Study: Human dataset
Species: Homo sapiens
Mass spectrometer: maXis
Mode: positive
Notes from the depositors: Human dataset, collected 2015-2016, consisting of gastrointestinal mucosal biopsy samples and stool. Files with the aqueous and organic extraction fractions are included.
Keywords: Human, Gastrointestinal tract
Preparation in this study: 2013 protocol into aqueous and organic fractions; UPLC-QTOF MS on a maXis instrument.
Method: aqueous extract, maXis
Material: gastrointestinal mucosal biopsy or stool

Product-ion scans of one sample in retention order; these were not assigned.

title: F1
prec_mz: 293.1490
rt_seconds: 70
msms:
- [293.1532, 1.000]
- [120.0800, 0.543]
- [178.0857, 0.543]
- [114.0532, 0.481]
- [159.0913, 0.454]
- [149.0033, 0.426]
- [136.0745, 0.414]
- [167.0831, 0.409]
- [161.1062, 0.373]
- [196.0949, 0.365]
- [163.0874, 0.344]
- [177.0722, 0.344]
- [202.0861, 0.324]
- [101.0620, 0.310]
- [96.0470, 0.305]
- [164.0500, 0.284]
- [196.1319, 0.284]
- [129.1019, 0.281]
- [100.0728, 0.279]
- [204.1094, 0.276]
- [193.0967, 0.274]
- [148.0715, 0.272]

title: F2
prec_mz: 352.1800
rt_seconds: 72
msms:
- [120.0815, 1.000]
- [136.0738, 0.607]
- [182.0770, 0.607]
- [166.0849, 0.488]
- [350.1628, 0.465]
- [195.0744, 0.433]
- [207.1168, 0.417]
- [156.0755, 0.403]
- [143.1197, 0.397]
- [325.1817, 0.385]
- [188.0667, 0.367]
- [137.0783, 0.363]
- [267.0239, 0.363]
- [235.1448, 0.353]
- [180.1028, 0.347]
- [201.1209, 0.347]
- [236.1262, 0.347]
- [251.1347, 0.345]
- [129.0994, 0.343]
- [146.0559, 0.330]
- [220.1193, 0.327]
- [332.1514, 0.323]

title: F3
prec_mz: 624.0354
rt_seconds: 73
msms:
- [622.0286, 1.000]
- [540.0042, 0.125]
- [477.9881, 0.050]
- [558.0143, 0.048]
- [475.9931, 0.036]
- [455.9872, 0.029]
- [393.9710, 0.028]
- [624.0302, 0.026]
- [413.9762, 0.019]
- [415.9698, 0.016]
- [541.0087, 0.015]
- [331.9524, 0.014]
- [351.9582, 0.013]
- [289.9443, 0.012]
- [269.9368, 0.012]

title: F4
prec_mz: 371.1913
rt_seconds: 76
msms:
- [371.1900, 1.000]
- [147.0767, 0.102]
- [199.1799, 0.076]
- [271.1372, 0.068]
- [311.1701, 0.059]
- [353.1785, 0.058]
- [283.1406, 0.057]
- [185.1660, 0.056]
- [144.0794, 0.055]
- [136.0742, 0.050]
- [243.1328, 0.047]
- [267.1367, 0.046]
- [270.1328, 0.046]
- [129.1029, 0.045]
- [164.1053, 0.044]
- [253.1299, 0.043]
- [268.1298, 0.042]
- [200.1025, 0.041]
- [179.0839, 0.041]
- [369.1276, 0.040]
- [252.1246, 0.039]
- [162.0914, 0.038]

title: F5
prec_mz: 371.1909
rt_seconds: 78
msms:
- [371.1912, 1.000]
- [130.0496, 0.116]
- [311.1700, 0.113]
- [187.1067, 0.084]
- [268.1325, 0.081]
- [129.0997, 0.080]
- [353.1780, 0.077]
- [147.0769, 0.076]
- [192.0982, 0.063]
- [208.1014, 0.062]
- [237.1346, 0.062]
- [285.1606, 0.062]
- [180.0979, 0.061]
- [283.1412, 0.061]
- [144.0800, 0.061]
- [110.0617, 0.059]
- [242.1083, 0.053]
- [225.1243, 0.052]
- [138.0521, 0.051]
- [152.0654, 0.051]
- [197.0923, 0.051]
- [212.1007, 0.050]

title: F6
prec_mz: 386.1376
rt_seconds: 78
msms:
- [386.1389, 1.000]
- [299.1695, 0.243]
- [156.0986, 0.172]
- [368.1258, 0.159]
- [182.0648, 0.156]
- [110.0713, 0.152]
- [281.1553, 0.150]
- [237.1173, 0.145]
- [188.0927, 0.143]
- [153.0594, 0.138]
- [169.0554, 0.136]
- [168.0742, 0.135]
- [236.1424, 0.134]
- [184.0451, 0.131]
- [383.1716, 0.131]
- [215.1370, 0.126]
- [269.1069, 0.126]
- [140.0541, 0.120]
- [384.1670, 0.120]
- [198.1072, 0.117]
- [96.0827, 0.115]
- [298.1626, 0.114]

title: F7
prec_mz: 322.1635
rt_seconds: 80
msms:
- [322.1636, 1.000]
- [120.0806, 0.352]
- [258.1471, 0.319]
- [203.0926, 0.305]
- [140.0782, 0.299]
- [133.0658, 0.272]
- [190.1058, 0.240]
- [179.1169, 0.230]
- [130.0865, 0.201]
- [154.0850, 0.195]
- [143.0861, 0.188]
- [209.0928, 0.188]
- [320.1766, 0.186]
- [91.0575, 0.180]
- [320.1476, 0.174]
- [141.0671, 0.170]
- [129.1028, 0.169]
- [126.0549, 0.167]
- [151.0868, 0.165]
- [148.0808, 0.162]
- [176.0738, 0.159]
- [205.0898, 0.159]

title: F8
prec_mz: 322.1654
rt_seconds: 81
msms:
- [322.1631, 1.000]
- [225.1220, 0.663]
- [133.0662, 0.525]
- [276.1254, 0.497]
- [156.1004, 0.481]
- [179.1181, 0.412]
- [203.0925, 0.401]
- [166.0875, 0.398]
- [213.0939, 0.398]
- [231.1204, 0.395]
- [303.1447, 0.373]
- [110.0729, 0.370]
- [141.0690, 0.367]
- [208.0579, 0.362]
- [223.1101, 0.362]
- [258.1475, 0.359]
- [257.1404, 0.326]
- [320.1505, 0.326]
- [207.1550, 0.318]
- [216.1258, 0.309]
- [262.1154, 0.309]
- [206.1134, 0.307]

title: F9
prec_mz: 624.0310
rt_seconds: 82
msms:
- [622.0286, 1.000]
- [540.0044, 0.107]
- [558.0142, 0.056]
- [477.9862, 0.052]
- [393.9688, 0.035]
- [624.0313, 0.029]
- [455.9870, 0.026]
- [475.9905, 0.025]
- [415.9713, 0.022]
- [331.9572, 0.017]
- [413.9728, 0.017]
- [351.9589, 0.015]
- [541.0055, 0.013]
- [289.9417, 0.010]

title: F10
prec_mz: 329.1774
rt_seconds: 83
msms:
- [210.1125, 1.000]
- [329.1755, 0.412]
- [110.0588, 0.314]
- [164.0835, 0.138]
- [280.1319, 0.116]
- [151.0877, 0.113]
- [283.1713, 0.110]
- [240.1371, 0.106]
- [212.1059, 0.105]
- [298.1439, 0.099]
- [211.1113, 0.091]
- [327.1796, 0.091]
- [310.1658, 0.091]
- [267.1375, 0.086]
- [223.1140, 0.084]
- [281.1901, 0.083]
- [120.0796, 0.082]
- [187.1035, 0.082]
- [327.1099, 0.082]
- [327.1517, 0.081]
- [213.1207, 0.080]
- [195.0497, 0.077]

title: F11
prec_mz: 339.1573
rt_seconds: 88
msms:
- [221.0920, 1.000]
- [149.0707, 0.697]
- [239.1034, 0.572]
- [339.1580, 0.350]
- [193.0966, 0.335]
- [184.0970, 0.308]
- [160.0700, 0.266]
- [197.0232, 0.257]
- [181.0542, 0.254]
- [129.1015, 0.252]
- [159.0233, 0.237]
- [266.1410, 0.232]
- [337.1752, 0.219]
- [209.0932, 0.217]
- [132.0776, 0.212]
- [134.0596, 0.208]
- [96.0821, 0.207]
- [295.1120, 0.205]
- [250.1030, 0.203]
- [324.1171, 0.201]
- [146.0583, 0.199]
- [282.0543, 0.199]

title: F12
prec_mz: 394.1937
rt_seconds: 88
msms:
- [120.0813, 1.000]
- [136.0770, 0.667]
- [233.1621, 0.444]
- [129.1007, 0.394]
- [219.1466, 0.339]
- [156.0745, 0.315]
- [153.0602, 0.299]
- [176.1103, 0.293]
- [251.1404, 0.281]
- [394.1945, 0.271]
- [392.1842, 0.263]
- [172.1231, 0.261]
- [237.0843, 0.246]
- [227.0647, 0.236]
- [168.0610, 0.232]
- [208.0867, 0.228]
- [122.0574, 0.218]
- [169.0946, 0.206]
- [209.0944, 0.204]
- [283.1680, 0.204]
- [251.0338, 0.200]
- [264.1321, 0.200]
